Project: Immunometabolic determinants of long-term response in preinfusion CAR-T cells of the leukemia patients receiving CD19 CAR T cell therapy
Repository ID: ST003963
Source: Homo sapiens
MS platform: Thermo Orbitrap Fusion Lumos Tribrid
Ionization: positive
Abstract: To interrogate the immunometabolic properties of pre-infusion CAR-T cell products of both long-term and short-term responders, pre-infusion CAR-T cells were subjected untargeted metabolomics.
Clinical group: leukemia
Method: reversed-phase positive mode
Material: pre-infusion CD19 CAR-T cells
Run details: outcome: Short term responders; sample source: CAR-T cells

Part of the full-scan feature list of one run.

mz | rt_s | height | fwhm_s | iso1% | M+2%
941.905 | 369 | 2.1e5 | 3 | - | -
1130.387 | 369 | 1.8e5 | 4 | - | -
246.133 | 369 | 3.4e5 | 4 | - | -
1130.183 | 369 | 2.9e5 | 4 | - | -
169.085 | 370 | 6.3e5 | 4 | - | -
124.087 | 371 | 3.2e5 | 14 | - | -
239.126 | 372 | 2.1e5 | 5 | - | -
131.118 | 373 | 8.9e5 | 47 | - | -
183.078 | 373 | 2.0e5 | 4 | - | -
295.152 | 376 | 3.2e5 | 6 | - | -
918.493 | 376 | 2.2e5 | 5 | - | -
841.952 | 377 | 1.7e5 | 5 | - | -
1122.044 | 377 | 5.2e5 | 4 | - | -
1122.155 | 377 | 5.1e5 | 4 | - | -
1121.932 | 377 | 4.4e5 | 4 | - | -
1009.740 | 377 | 3.6e5 | 2 | 71 | -
918.129 | 377 | 3.4e5 | 3 | - | -
1122.377 | 377 | 3.1e5 | 4 | - | -
918.220 | 377 | 3.0e5 | 4 | - | -
1262.298 | 377 | 1.7e5 | 5 | - | -
918.311 | 378 | 3.1e5 | 5 | - | -
841.786 | 378 | 2.1e5 | 6 | - | -
765.975 | 378 | 6.4e5 | 3 | - | -
766.261 | 378 | 5.4e5 | 4 | - | -
1010.141 | 378 | 5.1e5 | 4 | - | -
171.149 | 378 | 4.3e5 | 7 | - | -
765.831 | 378 | 4.0e5 | 3 | - | -
766.547 | 378 | 3.3e5 | 3 | - | -
1122.267 | 378 | 3.3e5 | 4 | - | -
1009.942 | 378 | 3.2e5 | 5 | 86 | -
1072.162 | 378 | 3.1e5 | 2 | - | -
918.402 | 378 | 3.0e5 | 4 | - | -
327.039 | 378 | 2.6e5 | 3 | - | -
1009.839 | 378 | 2.5e5 | 7 | 106 | -
1122.488 | 378 | 2.5e5 | 3 | - | -
766.118 | 379 | 6.3e5 | 4 | - | -
893.469 | 379 | 4.7e5 | 3 | 90 | -
766.404 | 379 | 4.0e5 | 4 | - | -
893.302 | 379 | 3.6e5 | 3 | 143 | -
178.284 | 379 | 3.2e5 | 3 | - | -
1072.362 | 379 | 2.5e5 | 2 | - | -
349.021 | 379 | 1.9e5 | 3 | - | -
344.066 | 379 | 1.7e5 | 3 | - | -
1071.962 | 379 | 2.7e5 | 4 | - | -
766.691 | 379 | 1.7e5 | 3 | - | -
841.869 | 380 | 2.1e5 | 4 | - | -
1107.934 | 382 | 2.1e5 | 3 | - | -
253.162 | 385 | 9.7e5 | 36 | - | -
1030.170 | 385 | 2.1e5 | 2 | 174 | -
311.165 | 386 | 1.5e6 | 40 | 17 | -
318.191 | 387 | 2.5e5 | 8 | - | -
327.178 | 387 | 2.0e5 | 3 | - | -
237.110 | 388 | 2.1e5 | 2 | - | -
212.165 | 389 | 3.0e5 | 3 | - | -
124.087 | 389 | 3.2e5 | 3 | - | -
369.152 | 391 | 1.9e5 | 3 | - | -
1319.343 | 391 | 3.2e5 | 3 | 143 | -
1319.176 | 391 | 1.8e5 | 3 | 269 | -
1222.055 | 393 | 2.6e5 | 4 | - | -
1069.676 | 394 | 4.6e5 | 3 | - | -
1222.485 | 394 | 4.1e5 | 3 | - | -
1222.341 | 394 | 3.8e5 | 3 | - | -
167.013 | 394 | 3.3e5 | 172 | - | -
1222.627 | 394 | 3.2e5 | 3 | - | -
1069.549 | 394 | 2.9e5 | 4 | - | -
1069.424 | 394 | 2.2e5 | 4 | 121 | -
1221.913 | 394 | 2.1e5 | 3 | 69 | -
1222.772 | 394 | 1.8e5 | 2 | - | -
1222.198 | 394 | 4.3e5 | 4 | - | -
1070.051 | 394 | 1.7e5 | 4 | - | -
1069.299 | 394 | 1.7e5 | 4 | 161 | -
199.115 | 397 | 2.1e5 | 44 | - | -
283.173 | 398 | 2.5e5 | 55 | - | -
288.181 | 398 | 2.1e5 | 8 | - | -
122.096 | 399 | 1.3e6 | 3 | - | -
118.086 | 399 | 1.3e6 | 8 | - | -
251.146 | 400 | 8.1e5 | 31 | - | -
262.238 | 402 | 3.0e5 | 3 | - | -
323.165 | 402 | 2.4e5 | 35 | - | -
309.150 | 403 | 8.0e5 | 35 | - | -
311.147 | 403 | 4.3e5 | 8 | 17 | -
136.021 | 403 | 2.0e5 | 8 | - | -
124.087 | 404 | 2.4e5 | 3 | - | -
109.101 | 404 | 1.7e5 | 20 | - | -
155.107 | 405 | 4.9e5 | 6 | - | -
137.096 | 405 | 3.4e5 | 27 | - | -
295.152 | 407 | 2.3e5 | 5 | - | -
118.086 | 408 | 1.3e6 | 5 | - | -
122.096 | 408 | 1.3e6 | 3 | - | -
327.196 | 410 | 5.2e5 | 25 | - | -
244.191 | 412 | 9.2e5 | 3 | 12 | -
266.173 | 412 | 9.1e5 | 3 | 23 | -
198.185 | 412 | 2.6e5 | 3 | - | -
124.087 | 413 | 3.5e5 | 6 | - | -
181.122 | 413 | 1.7e5 | 59 | - | -
118.086 | 413 | 1.4e6 | 6 | - | -
195.138 | 413 | 1.2e6 | 7 | 13 | -
327.160 | 413 | 6.7e5 | 41 | 18 | -
213.149 | 413 | 3.1e5 | 8 | - | -
230.175 | 413 | 2.8e5 | 5 | - | -
257.057 | 415 | 6.5e5 | 3 | 13 | -
279.039 | 415 | 3.3e5 | 3 | - | -
274.084 | 415 | 2.7e5 | 3 | - | -
159.080 | 415 | 2.5e5 | 3 | - | -
396.311 | 416 | 8.3e5 | 3 | 31 | -
334.186 | 416 | 2.3e5 | 9 | - | -
369.207 | 417 | 2.1e5 | 36 | - | -
341.194 | 419 | 2.2e5 | 3 | - | -
979.928 | 421 | 3.7e5 | 3 | - | -
979.728 | 421 | 3.6e5 | 3 | - | -
979.527 | 421 | 2.9e5 | 4 | - | -
611.185 | 421 | 2.1e5 | 204 | - | -
816.609 | 421 | 1.9e5 | 2 | - | -
980.130 | 421 | 1.7e5 | 5 | - | -
979.327 | 421 | 1.7e5 | 5 | 64 | -
284.961 | 424 | 2.1e5 | 3 | - | -
286.958 | 424 | 1.8e5 | 3 | - | -
327.142 | 425 | 3.7e5 | 5 | - | -
322.186 | 425 | 2.3e5 | 4 | - | -
123.080 | 425 | 6.0e5 | 14 | - | -
339.196 | 425 | 5.5e5 | 34 | 23 | -
200.237 | 426 | 3.2e5 | 3 | - | -
118.086 | 427 | 1.4e6 | 10 | - | -
213.131 | 427 | 3.8e5 | 35 | 11 | -
369.189 | 427 | 2.1e5 | 9 | - | -
513.267 | 427 | 2.1e5 | 3 | - | -
122.096 | 429 | 1.3e6 | 3 | - | -
329.214 | 429 | 9.7e5 | 30 | - | -
383.175 | 429 | 3.0e5 | 2 | - | -
302.196 | 430 | 2.0e5 | 6 | - | -
214.253 | 431 | 4.1e5 | 6 | 19 | -
385.183 | 431 | 1.9e5 | 7 | - | -
330.217 | 431 | 1.9e5 | 24 | - | -
261.110 | 431 | 3.6e5 | 3 | - | -
122.096 | 432 | 1.4e6 | 5 | - | -
1049.576 | 432 | 7.2e5 | 3 | - | -
124.087 | 432 | 5.6e5 | 2 | - | -
227.128 | 432 | 3.3e5 | 5 | - | -
1398.429 | 432 | 2.5e5 | 3 | - | -
1398.096 | 432 | 2.4e5 | 4 | 65 | -
1398.763 | 432 | 2.3e5 | 3 | - | -
1049.075 | 432 | 1.2e6 | 4 | 18 | -
1048.825 | 432 | 1.1e6 | 4 | 111 | -
1048.574 | 432 | 5.2e5 | 3 | - | -
121.101 | 432 | 1.7e5 | 97 | - | -
200.237 | 433 | 4.8e5 | 3 | 14 | -
301.285 | 433 | 5.0e5 | 3 | - | -
358.228 | 433 | 2.5e5 | 2 | - | -
240.232 | 433 | 2.5e5 | 3 | - | -
290.269 | 435 | 1.4e6 | 3 | 18 | -
116.053 | 435 | 7.9e5 | 23 | - | -
118.086 | 437 | 1.3e6 | 8 | 7 | -
443.233 | 438 | 1.0e6 | 3 | 30 | -
272.258 | 439 | 2.4e5 | 3 | - | -
116.053 | 439 | 1.0e6 | 4 | - | -
118.086 | 440 | 1.4e6 | 2 | - | -
178.284 | 440 | 3.6e5 | 4 | - | -
298.189 | 440 | 2.9e5 | 28 | - | -
200.237 | 441 | 3.2e5 | 3 | - | -
124.087 | 442 | 1.1e6 | 3 | - | -
288.290 | 442 | 1.0e6 | 3 | 16 | -
126.103 | 442 | 3.2e5 | 5 | - | -
140.082 | 442 | 3.1e5 | 4 | - | -
111.092 | 442 | 2.8e5 | 5 | - | -
242.284 | 442 | 1.7e5 | 2 | - | -
110.071 | 442 | 1.7e5 | 5 | - | -
192.138 | 442 | 1.7e5 | 4 | - | -
118.086 | 444 | 1.5e6 | 4 | - | -
122.096 | 444 | 1.4e6 | 8 | - | -
116.053 | 444 | 1.1e6 | 16 | - | -
178.284 | 444 | 3.4e5 | 2 | - | -
159.084 | 444 | 1.7e5 | 26 | - | -
227.146 | 445 | 5.1e5 | 36 | 13 | -
193.159 | 445 | 1.8e5 | 5 | - | -
228.196 | 445 | 1.4e6 | 4 | 13 | -
258.196 | 445 | 1.0e6 | 26 | - | -
250.178 | 445 | 7.4e5 | 4 | - | -
269.211 | 445 | 4.7e5 | 9 | - | -
214.253 | 445 | 3.6e5 | 3 | - | -
527.283 | 445 | 2.1e5 | 3 | - | -
372.244 | 446 | 2.8e5 | 3 | - | -
151.098 | 446 | 3.2e5 | 2 | - | -
537.166 | 447 | 3.4e5 | 173 | - | -
288.290 | 448 | 9.8e5 | 3 | 19 | -
343.188 | 448 | 6.1e5 | 3 | 19 | -
309.204 | 448 | 3.7e5 | 7 | 21 | -
251.201 | 448 | 2.4e5 | 6 | - | -
365.170 | 448 | 2.4e5 | 2 | - | -
230.248 | 449 | 3.1e5 | 3 | - | -
538.164 | 450 | 2.4e5 | 169 | - | -
522.328 | 450 | 2.4e5 | 4 | - | -
273.188 | 451 | 7.2e5 | 22 | 16 | -
321.186 | 451 | 6.5e5 | 19 | - | -
270.196 | 451 | 5.7e5 | 32 | - | -
343.296 | 451 | 4.8e5 | 3 | 20 | -
178.286 | 451 | 4.6e5 | 3 | - | -
527.283 | 451 | 4.3e5 | 4 | 23 | -
259.190 | 451 | 2.8e5 | 23 | - | -
240.232 | 451 | 2.5e5 | 3 | - | -
264.186 | 451 | 2.0e5 | 22 | - | -
271.190 | 451 | 1.7e5 | 10 | - | -
113.071 | 452 | 7.0e5 | 2 | - | -
202.108 | 452 | 3.0e5 | 5 | - | -
131.118 | 453 | 7.6e5 | 4 | - | -
800.647 | 453 | 5.3e5 | 7 | - | -
225.196 | 453 | 2.3e5 | 2 | - | -
263.183 | 453 | 1.3e6 | 21 | - | -
309.186 | 453 | 7.0e5 | 7 | - | -
282.196 | 453 | 5.7e5 | 22 | - | -
223.064 | 453 | 5.2e5 | 5 | - | -
123.080 | 453 | 3.0e5 | 4 | - | -
627.535 | 453 | 2.7e5 | 12 | - | -
318.191 | 453 | 2.2e5 | 4 | - | -
251.183 | 454 | 1.1e6 | 34 | 14 | 22
237.167 | 454 | 4.6e5 | 23 | - | -
163.148 | 454 | 3.2e5 | 26 | 16 | -
283.190 | 454 | 1.8e5 | 14 | - | -
113.107 | 455 | 5.9e5 | 159 | - | -
346.223 | 455 | 2.1e5 | 5 | - | -
111.092 | 456 | 1.5e6 | 2 | - | -
126.102 | 456 | 1.2e6 | 2 | - | -
155.129 | 456 | 4.2e5 | 2 | - | -
130.134 | 456 | 2.4e5 | 17 | - | -
137.081 | 456 | 1.8e5 | 3 | - | -
113.071 | 456 | 8.9e5 | 3 | - | -
197.103 | 457 | 1.1e6 | 4 | 9 | -
179.093 | 457 | 1.1e6 | 5 | 8 | -
125.084 | 457 | 2.8e5 | 4 | - | -
176.106 | 457 | 1.7e5 | 6 | - | -
123.080 | 457 | 2.7e5 | 8 | - | -
309.205 | 457 | 2.0e5 | 3 | - | -
163.098 | 458 | 7.1e5 | 7 | - | -
202.108 | 458 | 4.0e5 | 10 | - | -
178.283 | 458 | 4.0e5 | 4 | - | -
167.093 | 458 | 2.6e5 | 7 | - | -
181.109 | 458 | 2.5e5 | 5 | - | -
141.085 | 458 | 2.3e5 | 5 | - | -
135.079 | 458 | 1.8e5 | 7 | - | -
126.102 | 458 | 7.6e5 | 2 | - | -
121.064 | 458 | 2.0e5 | 7 | - | -
111.092 | 459 | 8.8e5 | 2 | - | -
122.071 | 459 | 8.5e5 | 13 | - | -
113.107 | 459 | 5.7e5 | 4 | - | -
115.086 | 459 | 4.0e5 | 51 | - | -
137.082 | 459 | 3.4e5 | 4 | - | -
138.102 | 459 | 3.0e5 | 12 | - | -
138.066 | 459 | 2.9e5 | 19 | - | -
126.066 | 459 | 2.6e5 | 5 | - | -
161.082 | 459 | 2.3e5 | 6 | - | -
136.087 | 459 | 2.3e5 | 16 | - | -
154.098 | 459 | 2.1e5 | 14 | - | -
131.081 | 459 | 2.0e5 | 19 | - | -
113.964 | 460 | 9.7e5 | 9 | - | -
124.089 | 460 | 1.7e5 | 6 | - | -
432.238 | 461 | 9.5e5 | 3 | 30 | -
425.137 | 461 | 3.4e5 | 3 | - | -
445.234 | 461 | 2.9e5 | 3 | 19 | -
105.070 | 461 | 2.1e5 | 3 | - | -
172.170 | 461 | 1.9e5 | 3 | - | -
169.145 | 461 | 1.7e5 | 19 | - | -
302.306 | 461 | 9.8e5 | 3 | 20 | -
267.123 | 461 | 2.1e5 | 3 | - | -
113.964 | 462 | 6.9e5 | 2 | - | -
286.256 | 462 | 4.1e5 | 6 | 16 | -
126.103 | 462 | 1.1e6 | 15 | 8 | -
111.092 | 462 | 1.1e6 | 6 | - | -
112.087 | 462 | 5.3e5 | 9 | - | -
437.194 | 462 | 3.1e5 | 3 | - | -
258.279 | 462 | 2.7e5 | 3 | - | -
167.129 | 462 | 1.8e5 | 10 | - | -
415.212 | 463 | 4.7e5 | 3 | 34 | -
111.020 | 463 | 4.6e5 | 25 | - | -
109.076 | 463 | 1.9e5 | 20 | - | -
142.097 | 463 | 1.8e5 | 9 | - | -
318.300 | 463 | 1.7e5 | 3 | - | -
131.118 | 464 | 9.4e5 | 9 | - | -
113.071 | 464 | 9.3e5 | 7 | - | -
127.087 | 464 | 5.6e5 | 32 | - | -
165.113 | 464 | 2.2e5 | 12 | - | -
150.103 | 464 | 1.9e5 | 16 | - | -
149.082 | 464 | 1.8e5 | 10 | - | -
112.087 | 464 | 4.7e5 | 5 | - | -
116.053 | 465 | 8.2e5 | 5 | - | -
113.107 | 465 | 5.7e5 | 8 | - | -
130.097 | 465 | 2.2e5 | 12 | - | -
265.104 | 465 | 1.9e5 | 3 | - | -
124.052 | 465 | 1.2e6 | 6 | - | -
267.196 | 465 | 2.8e5 | 12 | - | -
131.118 | 466 | 9.9e5 | 5 | 9 | -
226.123 | 466 | 3.3e5 | 3 | - | -
149.023 | 468 | 6.2e5 | 4 | - | -
541.299 | 468 | 2.9e5 | 3 | - | -
177.055 | 468 | 2.8e5 | 3 | - | -
111.092 | 468 | 1.2e6 | 5 | - | -
153.114 | 468 | 4.6e5 | 7 | - | -
151.098 | 468 | 3.9e5 | 13 | - | -
128.082 | 468 | 3.2e5 | 16 | - | -
123.080 | 468 | 3.0e5 | 3 | - | -
272.258 | 468 | 2.0e5 | 5 | - | -
128.118 | 469 | 5.8e5 | 12 | - | -
155.129 | 469 | 2.8e5 | 7 | - | -
316.321 | 469 | 8.6e5 | 2 | 19 | -
140.082 | 470 | 1.5e6 | 3 | - | -
110.071 | 470 | 5.5e5 | 17 | - | -
282.279 | 471 | 1.0e6 | 3 | 19 | -
300.290 | 471 | 5.2e5 | 3 | 21 | -
776.579 | 471 | 4.9e5 | 5 | - | -
434.313 | 471 | 3.8e5 | 3 | 22 | -
392.255 | 471 | 3.4e5 | 3 | - | -
390.239 | 471 | 2.8e5 | 3 | - | -
768.539 | 471 | 2.6e5 | 2 | 47 | -
292.202 | 471 | 2.3e5 | 2 | - | -
421.318 | 472 | 1.3e6 | 3 | 30 | -
131.118 | 472 | 1.0e6 | 4 | - | -
437.194 | 472 | 6.8e5 | 3 | 27 | -
143.082 | 472 | 4.8e5 | 106 | - | -
419.302 | 472 | 4.5e5 | 3 | - | -
460.329 | 472 | 3.4e5 | 3 | - | -
433.318 | 472 | 2.7e5 | 3 | - | -
460.270 | 472 | 2.6e5 | 3 | - | -
119.085 | 472 | 2.5e5 | 3 | - | -
432.238 | 472 | 2.3e5 | 3 | - | -
462.344 | 472 | 1.9e5 | 3 | - | -
118.086 | 473 | 1.2e6 | 8 | 6 | -
111.092 | 473 | 9.0e5 | 2 | - | -
178.284 | 473 | 4.9e5 | 3 | - | -
333.167 | 473 | 2.1e5 | 4 | - | -
255.195 | 473 | 3.6e5 | 4 | 22 | -
327.008 | 474 | 7.9e5 | 5 | - | -
311.185 | 474 | 6.6e5 | 3 | 20 | -
237.185 | 474 | 5.0e5 | 4 | - | -
329.005 | 474 | 7.3e5 | 6 | - | -
331.002 | 474 | 2.4e5 | 7 | - | -
362.218 | 475 | 3.9e5 | 8 | - | -
140.082 | 476 | 1.3e6 | 3 | - | -
124.052 | 477 | 1.2e6 | 14 | - | -
131.118 | 477 | 8.7e5 | 7 | - | -
256.300 | 477 | 7.3e5 | 3 | 22 | -
418.244 | 477 | 5.9e5 | 3 | 26 | -
423.199 | 477 | 3.6e5 | 3 | - | -
401.217 | 477 | 2.7e5 | 3 | - | -
139.988 | 477 | 4.7e5 | 28 | - | -
123.055 | 478 | 1.0e6 | 13 | - | -
113.964 | 479 | 6.1e5 | 4 | - | -
139.988 | 479 | 5.3e5 | 2 | - | -
313.181 | 479 | 3.4e5 | 19 | - | -
118.086 | 479 | 1.1e6 | 5 | - | -
776.579 | 479 | 6.3e5 | 2 | 37 | -
178.285 | 479 | 5.4e5 | 3 | - | -
522.356 | 479 | 2.5e5 | 30 | 35 | -
792.574 | 479 | 2.4e5 | 3 | - | -
321.315 | 479 | 1.9e5 | 18 | - | -
650.439 | 479 | 1.7e5 | 4 | - | -
140.082 | 480 | 6.8e5 | 3 | - | -
111.020 | 480 | 5.2e5 | 10 | - | -
283.190 | 481 | 2.2e5 | 6 | - | -
131.118 | 483 | 7.3e5 | 5 | - | -
113.964 | 483 | 5.8e5 | 7 | - | -
178.282 | 483 | 4.1e5 | 4 | - | -
122.096 | 484 | 1.4e6 | 9 | - | -
118.086 | 484 | 1.2e6 | 9 | - | -
517.291 | 484 | 5.6e5 | 3 | - | -
139.988 | 484 | 5.5e5 | 5 | - | -
404.220 | 484 | 4.7e5 | 2 | - | -
297.243 | 484 | 4.5e5 | 4 | - | -
776.578 | 484 | 4.2e5 | 4 | - | -
378.213 | 484 | 4.0e5 | 2 | - | -
540.308 | 484 | 2.7e5 | 3 | - | -
337.235 | 484 | 2.6e5 | 5 | - | -
367.336 | 484 | 1.8e5 | 2 | - | -
135.080 | 484 | 1.4e6 | 3 | 11 | -
458.254 | 484 | 9.1e5 | 3 | 28 | -
331.131 | 484 | 8.8e5 | 3 | 21 | -
846.442 | 484 | 7.6e5 | 3 | 45 | -
446.254 | 484 | 7.1e5 | 3 | 37 | -
397.201 | 484 | 6.3e5 | 3 | 26 | -
118.065 | 484 | 5.6e5 | 4 | - | -
295.118 | 484 | 5.6e5 | 3 | - | -
851.398 | 484 | 5.4e5 | 3 | 45 | -
501.296 | 484 | 5.2e5 | 2 | - | -
503.312 | 484 | 4.9e5 | 3 | 47 | -
816.577 | 484 | 4.8e5 | 3 | 53 | -
823.380 | 484 | 4.7e5 | 3 | 53 | -
476.264 | 484 | 3.7e5 | 3 | - | -
107.085 | 484 | 3.4e5 | 4 | - | -
483.249 | 484 | 3.4e5 | 3 | 22 | -
499.281 | 484 | 3.1e5 | 3 | - | -
502.280 | 484 | 2.8e5 | 3 | - | -
385.347 | 484 | 2.5e5 | 3 | - | -
425.149 | 484 | 2.1e5 | 3 | - | -
279.232 | 484 | 2.1e5 | 5 | - | -
474.286 | 484 | 1.9e5 | 2 | - | -
133.064 | 484 | 1.9e5 | 2 | - | -
472.270 | 484 | 1.8e5 | 3 | - | -
542.323 | 484 | 1.7e5 | 2 | - | -
684.203 | 485 | 1.8e5 | 30 | - | -
181.159 | 485 | 2.3e5 | 54 | - | -
727.387 | 485 | 1.8e5 | 4 | 49 | -
330.337 | 486 | 6.3e5 | 3 | - | -
178.285 | 486 | 5.2e5 | 3 | - | -
